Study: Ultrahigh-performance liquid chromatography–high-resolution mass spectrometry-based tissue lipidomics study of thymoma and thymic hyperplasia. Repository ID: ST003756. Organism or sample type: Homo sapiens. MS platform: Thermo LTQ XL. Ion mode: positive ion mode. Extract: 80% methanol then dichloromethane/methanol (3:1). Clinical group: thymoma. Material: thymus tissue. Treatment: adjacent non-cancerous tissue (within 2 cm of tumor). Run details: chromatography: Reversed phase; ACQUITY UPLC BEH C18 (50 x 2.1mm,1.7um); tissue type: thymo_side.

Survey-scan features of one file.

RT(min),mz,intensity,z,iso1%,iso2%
14.09,409.017,3.8e3,-,-,-
14.09,721.681,3.6e3,-,-,-
14.09,384.402,3.3e3,-,-,-
14.09,312.363,3.0e3,-,-,-
14.09,618.397,3.0e3,-,-,-
14.11,457.436,3.0e4,-,-,-
14.11,429.394,1.7e4,-,-,-
14.11,368.425,7.7e3,-,-,-
14.11,429.368,6.8e3,-,-,-
14.11,385.362,6.1e3,-,-,-
14.11,131.118,3.7e3,-,-,-
14.11,128.070,3.0e3,-,-,-
14.11,337.329,2.9e3,-,-,-
14.12,429.423,8.4e3,-,-,-
14.12,384.313,4.1e3,-,-,-
14.12,384.381,4.0e3,-,-,-
14.12,432.414,3.4e3,-,-,-
14.12,505.435,3.0e3,-,-,-
14.12,186.149,3.0e3,-,-,-
14.14,384.364,1.0e4,1,30,-
14.14,384.400,3.9e3,-,-,-
14.14,790.568,3.7e3,-,-,-
14.14,330.264,3.3e3,-,-,-
14.14,763.603,3.1e3,-,-,-
14.16,384.373,9.7e3,-,-,-
14.16,413.266,8.0e3,-,-,-
14.16,104.115,3.1e3,-,-,-
14.17,924.743,1.9e4,1,57,19
14.19,896.712,3.1e4,1,61,19
14.19,891.884,7.8e3,-,-,-
14.19,790.641,7.1e3,-,-,-
14.19,781.673,4.0e3,-,-,-
14.19,791.561,3.8e3,-,-,-
14.19,845.880,3.5e3,-,-,-
14.19,966.229,3.4e3,-,-,-
14.19,618.389,2.9e3,-,-,-
14.21,338.326,7.6e3,-,-,-
14.21,901.667,3.3e3,-,-,-
14.21,274.018,3.2e3,-,-,-
14.21,684.202,3.0e3,-,-,-
14.22,152.070,9.0e3,-,-,-
14.22,676.678,7.3e3,-,-,-
14.22,193.974,5.2e3,-,-,-
14.22,813.708,5.1e3,-,-,-
14.22,272.938,3.6e3,-,-,-
14.22,426.321,3.0e3,-,-,-
14.24,800.615,1.1e4,1,66,-
14.24,892.886,5.3e3,-,-,-
14.24,868.678,3.3e3,-,-,-
14.24,789.631,3.0e3,-,-,-
14.24,747.573,3.0e3,-,-,-
14.26,708.612,1.6e4,1,54,-
14.26,810.680,1.4e4,1,73,-
14.26,654.565,8.3e3,1,36,-
14.26,739.626,5.2e3,-,-,-
14.26,384.309,4.4e3,-,-,-
14.26,384.385,4.4e3,-,-,-
14.26,136.061,4.1e3,-,-,-
14.26,190.106,4.1e3,-,-,-
14.26,698.254,4.0e3,-,-,-
14.26,782.606,3.8e3,1,68,-
14.27,384.337,3.0e4,1,31,-
14.27,384.356,2.8e4,-,-,-
14.27,429.418,1.4e4,1,26,-
14.27,231.116,5.5e3,-,-,-
14.27,488.394,5.2e3,-,-,-
14.27,682.598,3.9e3,-,-,-
14.27,902.698,3.5e3,-,-,-
14.27,701.510,2.9e3,-,-,-
14.29,774.599,1.6e4,1,57,-
14.29,685.536,4.8e3,-,-,-
14.29,406.338,3.9e3,-,-,-
14.29,430.398,3.6e3,-,-,-
14.29,808.621,3.1e3,-,-,-
14.29,371.316,3.0e3,-,-,-
14.29,352.321,2.9e3,-,-,-
14.31,784.666,1.5e4,1,52,-
14.31,428.392,3.2e3,-,-,-
14.31,806.649,3.1e3,-,-,-
14.31,186.149,3.0e3,-,-,-
14.31,389.397,3.0e3,-,-,-
14.32,706.597,1.4e4,1,54,-
14.32,734.627,8.3e3,1,47,-
14.32,592.601,5.1e3,-,-,-
14.32,593.596,4.2e3,-,-,-
14.32,745.596,3.4e3,-,-,-
14.32,645.093,2.8e3,-,-,-
14.34,675.675,1.6e4,-,-,-
14.34,199.960,6.7e3,-,-,-
14.34,494.565,5.6e3,-,-,-
14.34,408.335,5.4e3,-,-,-
14.34,339.333,4.4e3,-,-,-
14.34,117.146,3.3e3,-,-,-
14.36,205.075,2.1e4,-,-,-
14.36,815.700,1.8e4,1,56,-
14.36,338.318,4.3e3,-,-,-
14.36,429.385,4.1e3,-,-,-
14.36,171.067,4.0e3,-,-,-
14.36,732.613,3.3e3,-,-,-
14.36,328.285,2.8e3,-,-,-
14.37,339.337,4.6e3,-,-,-
14.37,721.654,4.4e3,-,-,-
14.37,858.635,3.5e3,-,-,-
14.37,284.295,3.3e3,-,-,-
14.37,128.070,2.9e3,-,-,-
14.39,338.333,7.4e3,-,-,-
14.39,778.654,6.7e3,-,-,-
14.39,876.683,4.7e3,-,-,-
14.39,355.368,4.2e3,-,-,-
14.39,666.638,3.0e3,-,-,-
14.40,198.094,1.1e4,-,-,-
14.40,273.494,4.8e3,-,-,-
14.40,815.685,3.7e3,-,-,-
14.40,922.289,3.6e3,-,-,-
14.40,111.055,3.5e3,-,-,-
14.40,384.935,3.5e3,-,-,-
14.42,229.200,4.4e3,-,-,-
14.42,230.124,2.8e3,-,-,-
14.44,832.239,2.8e4,1,62,46
14.44,789.685,1.8e4,1,49,-
14.44,191.086,5.4e3,-,-,-
14.44,1091.848,3.1e3,-,-,-
14.45,198.096,1.2e4,-,-,-
14.45,827.698,7.3e3,1,66,-
14.45,523.599,4.1e3,-,-,-
14.45,781.649,3.1e3,-,-,-
14.45,648.628,2.9e3,-,-,-
14.47,608.596,9.3e3,1,41,-
14.47,180.081,3.8e3,-,-,-
14.50,158.081,3.3e3,-,-,-
14.52,251.144,1.7e4,-,-,-
14.52,664.623,5.2e3,-,-,-
14.52,685.434,4.3e3,-,-,-
14.52,338.322,4.0e3,-,-,-
14.52,384.402,3.3e3,-,-,-
14.52,618.377,3.0e3,-,-,-
14.54,709.514,3.6e4,-,-,-
14.54,634.613,3.6e4,1,29,8
14.54,660.639,6.1e3,-,-,-
14.54,384.387,4.7e3,-,-,-
14.54,546.487,4.3e3,-,-,-
14.54,833.712,4.0e3,-,-,-
14.54,384.301,3.4e3,-,-,-
14.54,495.568,3.2e3,-,-,-
14.55,878.699,2.4e4,1,56,18
14.55,780.633,1.2e4,-,-,-
14.55,752.638,8.9e3,1,62,-
14.55,199.964,8.7e3,-,-,-
14.55,209.154,4.8e3,-,-,-
14.55,754.618,4.1e3,-,-,-
14.55,161.107,4.1e3,-,-,-
14.55,771.610,4.0e3,-,-,-
14.55,638.608,3.7e3,-,-,-
14.55,909.715,3.4e3,-,-,-
14.55,344.228,3.4e3,-,-,-
14.55,409.018,3.0e3,-,-,-
14.57,828.682,6.0e3,-,-,-
14.57,624.628,4.6e3,-,-,-
14.57,237.088,3.3e3,-,-,-
14.57,301.142,2.9e3,-,-,-
14.59,852.683,7.5e3,1,51,-
14.59,194.060,5.1e3,-,-,-
14.59,789.696,4.3e3,-,-,-
14.59,776.652,3.9e3,-,-,-
14.59,300.202,3.3e3,-,-,-
14.59,392.293,3.0e3,-,-,-
14.60,522.596,1.0e4,-,-,-
14.60,666.602,9.9e3,1,49,-
14.60,668.618,8.1e3,1,60,-
14.60,767.658,7.5e3,-,-,-
14.60,620.530,4.6e3,-,-,-
14.60,791.562,4.1e3,-,-,-
14.60,694.597,4.1e3,-,-,-
14.60,386.360,4.0e3,-,-,-
14.60,814.603,3.4e3,-,-,-
14.60,831.694,3.1e3,-,-,-
14.62,614.571,1.4e4,-,-,-
14.62,834.636,1.2e4,1,59,-
14.62,645.542,1.1e4,-,-,-
14.62,792.670,1.1e4,1,60,-
14.62,429.431,6.2e3,-,-,-
14.62,661.516,4.5e3,-,-,-
14.62,741.643,4.4e3,-,-,-
14.62,636.649,3.8e3,-,-,-
14.64,223.149,1.1e4,-,-,-
14.64,429.426,8.2e3,-,-,-
14.64,121.125,4.9e3,-,-,-
14.64,429.382,4.2e3,-,-,-
14.64,835.654,3.5e3,-,-,-
14.65,758.605,1.2e4,1,58,22
14.65,854.698,7.4e3,-,-,-
14.65,808.619,6.0e3,1,59,-
14.65,808.633,3.3e3,-,-,-
14.65,190.106,3.0e3,-,-,-
14.65,759.620,2.9e3,-,-,-
14.67,663.453,1.7e4,-,-,-
14.67,677.691,1.4e4,1,31,-
14.67,238.095,1.1e4,-,-,-
14.67,682.486,9.0e3,-,-,-
14.67,580.601,7.9e3,-,-,-
